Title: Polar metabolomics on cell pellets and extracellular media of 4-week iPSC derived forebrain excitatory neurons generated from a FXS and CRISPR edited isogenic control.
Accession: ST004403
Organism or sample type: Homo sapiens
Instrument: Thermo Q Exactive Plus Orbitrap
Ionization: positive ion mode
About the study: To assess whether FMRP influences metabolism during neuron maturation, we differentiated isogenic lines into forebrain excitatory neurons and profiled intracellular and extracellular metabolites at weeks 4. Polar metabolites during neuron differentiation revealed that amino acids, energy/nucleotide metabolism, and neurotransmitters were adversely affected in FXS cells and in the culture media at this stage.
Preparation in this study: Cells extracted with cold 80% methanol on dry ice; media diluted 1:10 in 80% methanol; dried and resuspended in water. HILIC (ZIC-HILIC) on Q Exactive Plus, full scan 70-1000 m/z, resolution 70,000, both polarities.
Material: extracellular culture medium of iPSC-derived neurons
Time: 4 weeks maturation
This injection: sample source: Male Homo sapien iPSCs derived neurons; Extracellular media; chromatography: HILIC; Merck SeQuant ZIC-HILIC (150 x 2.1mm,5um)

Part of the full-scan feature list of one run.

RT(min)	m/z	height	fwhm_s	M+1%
5.74	178.123	4.0e5	54	-
5.74	125.082	3.3e5	51	-
5.74	187.116	3.2e5	23	-
5.74	106.049	2.9e5	8	-
5.74	86.071	2.4e5	6	-
5.74	202.108	2.0e5	23	-
5.77	297.159	8.1e5	34	-
5.77	87.027	7.2e5	10	-
5.77	138.049	6.8e5	11	-
5.77	143.073	4.9e5	11	-
5.77	142.065	3.7e5	8	-
5.77	678.290	3.4e5	7	-
5.77	248.149	2.6e5	9	-
5.77	167.090	2.0e5	24	-
5.79	353.210	5.3e5	13	-
5.79	739.282	5.2e5	13	-
5.79	501.182	4.8e5	11	-
5.79	189.067	4.0e5	13	-
5.79	194.085	3.9e5	20	-
5.79	246.123	3.7e5	10	-
5.79	126.055	1.7e5	40	-
5.79	151.087	1.3e5	10	-
5.81	130.065	6.5e5	11	-
5.81	759.267	4.7e5	7	-
5.81	151.058	4.2e5	8	-
5.81	91.055	3.5e5	10	-
5.81	190.107	3.5e5	26	-
5.81	160.076	3.0e5	11	-
5.81	298.154	2.7e5	9	-
5.81	720.295	2.7e5	7	-
5.81	710.274	2.6e5	9	-
5.81	235.075	2.1e5	14	-
5.81	138.066	1.5e5	10	-
5.81	183.113	1.5e5	9	-
5.81	148.087	1.2e5	33	-
5.84	280.139	6.1e5	23	-
5.84	521.169	4.9e5	10	-
5.84	244.129	3.8e5	11	-
5.84	327.206	3.6e5	20	-
5.84	409.187	3.4e5	9	-
5.84	84.045	1.9e5	47	-
5.84	114.055	1.8e5	32	-
5.84	182.165	1.7e5	37	-
5.84	89.071	1.5e5	36	-
5.84	162.113	1.3e5	11	-
5.84	416.185	1.2e5	11	-
5.84	166.053	1.2e5	10	-
5.84	154.072	1.2e5	10	-
5.86	426.206	4.5e5	10	-
5.86	201.123	3.0e5	11	-
5.86	164.092	2.8e5	10	-
5.86	106.087	2.0e5	47	-
5.86	155.118	1.6e5	36	-
5.86	476.120	1.2e5	17	-
5.86	465.165	1.1e5	6	-
5.86	152.071	9.1e4	9	-
5.89	472.176	5.0e5	14	15
5.89	227.079	4.9e5	9	-
5.89	283.138	3.9e5	11	-
5.89	75.100	3.6e5	44	-
5.89	172.153	3.1e5	56	-
5.89	254.100	3.0e5	9	-
5.89	243.053	2.2e5	9	-
5.89	88.113	1.8e5	42	-
5.89	237.087	1.8e5	16	-
5.89	117.103	1.8e5	42	-
5.89	418.112	1.7e5	17	-
5.89	372.319	1.5e5	34	-
5.89	331.059	1.5e5	29	-
5.89	145.134	1.5e5	30	-
5.89	543.150	1.4e5	11	-
5.89	354.079	1.4e5	13	-
5.89	167.154	1.2e5	16	-
5.89	214.099	1.1e5	29	-
5.91	121.040	4.1e5	13	-
5.91	158.097	3.4e5	144	-
5.91	140.107	2.5e5	17	-
5.91	128.107	1.9e5	42	-
5.91	115.095	1.1e5	24	-
5.91	167.082	1.0e5	26	-
5.91	509.142	9.5e4	9	-
5.91	180.102	8.3e4	23	-
5.91	163.133	8.1e4	27	-
5.91	265.035	6.5e4	13	-
5.93	276.196	7.6e5	40	-
5.93	140.082	2.8e5	49	-
5.93	93.045	1.4e5	13	-
5.93	165.102	8.2e4	23	-
5.93	180.077	8.1e4	19	-
5.93	124.076	6.8e4	24	-
5.93	110.097	5.1e4	17	-
5.96	249.061	5.6e5	14	14
5.96	482.194	3.2e5	16	-
5.96	504.174	2.6e5	12	-
5.96	136.022	2.0e5	47	-
5.96	228.232	1.6e5	43	-
5.96	494.157	9.4e4	14	-
5.96	212.085	7.9e4	19	-
5.96	156.150	7.4e4	23	-
5.96	100.040	6.4e4	26	-
5.96	417.377	6.3e4	14	-
5.96	174.113	5.8e4	17	-
5.98	299.044	1.9e5	22	-
5.98	184.072	1.3e5	16	-
5.98	302.122	1.2e5	10	-
5.98	455.184	8.6e4	23	-
5.98	173.071	8.0e4	22	-
5.98	185.092	6.9e4	19	-
5.98	126.075	6.2e4	19	-
5.98	327.063	5.9e4	14	-
6.01	97.076	6.6e5	17	-
6.01	168.077	4.1e5	43	-
6.01	188.128	3.1e5	32	-
6.01	183.092	3.0e5	26	-
6.01	282.049	2.2e5	13	-
6.01	199.087	2.1e5	29	-
6.01	258.108	2.0e5	13	-
6.01	487.179	1.5e5	6	-
6.01	87.056	9.5e4	36	-
6.01	477.162	9.4e4	12	-
6.01	130.123	8.1e4	22	-
6.01	143.118	8.0e4	20	-
6.01	156.102	7.3e4	24	-
6.01	339.264	7.2e4	17	-
6.01	223.075	6.9e4	14	-
6.01	215.094	5.5e4	10	-
6.01	215.082	5.1e4	16	-
6.03	73.077	6.5e5	42	-
6.03	169.076	2.5e5	22	-
6.03	176.092	1.9e5	13	-
6.03	112.095	1.4e5	37	-
6.05	164.067	4.5e5	33	-
6.05	101.071	2.6e5	34	-
6.05	194.102	2.2e5	14	-
6.05	370.091	1.4e5	29	-
6.05	134.118	1.4e5	30	-
6.05	124.041	8.1e4	20	-
6.05	99.067	6.6e4	19	-
6.05	245.101	6.5e4	17	-
6.05	183.078	6.4e4	20	-
6.05	323.062	6.0e4	14	-
6.05	179.118	5.1e4	16	-
6.08	98.097	4.0e5	40	-
6.08	210.197	2.6e5	57	-
6.08	227.175	1.7e5	34	-
6.08	284.197	1.6e5	27	-
6.08	129.066	1.5e5	34	-
6.08	295.129	1.4e5	20	-
6.08	124.059	1.0e5	26	-
6.08	241.154	9.6e4	33	-
6.08	123.092	8.2e4	24	-
6.08	176.066	7.8e4	17	-
6.08	180.044	6.5e4	17	-
6.08	352.044	6.1e4	12	-
6.08	398.233	5.4e4	10	-
6.08	663.452	5.2e4	10	-
6.08	161.082	4.2e4	7	-
6.10	158.154	2.7e5	40	-
6.10	416.373	1.8e5	29	-
6.10	125.091	7.2e4	22	-
6.10	351.046	6.1e4	7	-
6.10	405.199	5.2e4	10	-
6.10	372.085	4.3e4	13	-
6.10	197.129	4.3e4	7	-
6.13	276.082	2.5e5	32	-
6.13	252.144	1.1e5	33	-
6.13	157.061	6.4e4	16	-
6.13	235.090	5.8e4	6	-
6.13	453.343	5.1e4	20	-
6.13	96.056	4.1e4	6	-
6.15	139.018	3.6e5	47	-
6.15	102.128	3.5e5	44	-
6.15	141.066	1.8e5	42	-
6.15	158.165	1.1e5	26	-
6.15	125.038	9.6e4	26	-
6.17	124.087	7.5e5	23	-
6.17	123.041	6.3e5	36	-
6.17	128.954	5.9e5	14	-
6.17	107.061	4.3e5	37	-
6.17	89.108	2.8e5	34	-
6.17	149.023	2.8e5	34	-
6.17	144.928	1.7e5	13	-
6.17	131.086	1.4e5	32	-
6.17	163.108	1.1e5	26	-
6.17	128.090	9.4e4	26	-
6.17	97.992	8.6e4	20	-
6.17	131.061	6.1e4	12	-
6.17	182.093	5.7e4	10	-
6.17	302.196	5.4e4	12	-
6.17	122.007	5.2e4	7	-
6.17	383.217	5.0e4	13	-
6.17	84.064	4.6e4	13	-
6.20	111.056	5.0e5	49	-
6.20	139.087	1.6e5	36	-
6.20	428.275	1.5e5	29	-
6.20	154.098	1.3e5	29	-
6.20	163.075	1.3e5	29	-
6.20	166.098	1.1e5	36	-
6.20	121.076	9.5e4	20	-
6.20	102.067	8.2e4	23	-
